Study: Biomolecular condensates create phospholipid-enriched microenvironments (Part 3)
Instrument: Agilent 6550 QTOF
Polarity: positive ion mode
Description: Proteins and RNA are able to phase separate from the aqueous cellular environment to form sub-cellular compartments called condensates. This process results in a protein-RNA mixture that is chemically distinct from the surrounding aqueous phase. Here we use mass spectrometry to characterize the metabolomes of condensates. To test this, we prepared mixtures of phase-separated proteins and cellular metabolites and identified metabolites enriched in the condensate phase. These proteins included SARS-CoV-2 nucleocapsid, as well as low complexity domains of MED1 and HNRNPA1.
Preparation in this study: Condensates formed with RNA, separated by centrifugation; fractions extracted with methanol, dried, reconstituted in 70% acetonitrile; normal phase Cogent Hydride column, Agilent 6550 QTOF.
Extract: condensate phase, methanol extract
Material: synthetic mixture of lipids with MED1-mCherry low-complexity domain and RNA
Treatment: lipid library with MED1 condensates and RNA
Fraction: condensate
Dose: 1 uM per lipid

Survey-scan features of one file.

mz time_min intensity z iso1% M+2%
318.938 23.01 4.4e4 - - -
332.954 23.01 1.4e4 - - -
327.998 23.03 3.1e4 - - -
399.248 23.03 2.3e4 - - -
367.222 23.04 2.6e4 - - -
513.945 23.04 1.5e4 - - -
328.211 23.04 1.5e4 - - -
312.986 23.08 2.6e4 - - -
315.981 23.14 1.3e4 - - -
155.069 23.29 1.5e4 - - -
204.110 23.37 1.6e4 - - -
357.989 23.39 1.7e4 - - -
177.086 23.46 2.0e4 - - -
323.134 23.59 3.2e4 - - -
347.182 23.61 1.4e4 - - -
236.005 23.67 1.6e4 - - -
310.121 23.70 2.8e4 - - -
171.132 23.84 1.4e4 - - -
165.087 23.87 2.2e4 - - -
267.157 24.04 1.3e4 - - -
239.162 24.20 2.0e4 - - -
165.089 24.28 2.7e4 - - -
249.107 24.33 3.3e4 - - -
236.004 24.52 1.1e4 - - -
165.053 24.53 2.2e4 - - -
236.171 24.58 2.4e4 - - -
239.158 24.58 2.3e4 - - -
327.207 24.61 1.6e4 - - -
367.171 24.61 1.1e4 - - -
236.094 24.63 1.1e4 - - -
239.125 24.63 1.1e4 - - -
238.143 24.65 3.8e4 - - -
224.128 24.65 2.3e4 - - -
149.058 24.66 1.6e4 - - -
327.211 24.71 1.4e4 - - -
238.115 24.75 2.9e4 - - -
137.059 24.75 1.2e4 - - -
241.216 24.75 1.1e4 - - -
149.059 24.78 1.8e4 - - -
181.048 24.78 9.7e3 - - -
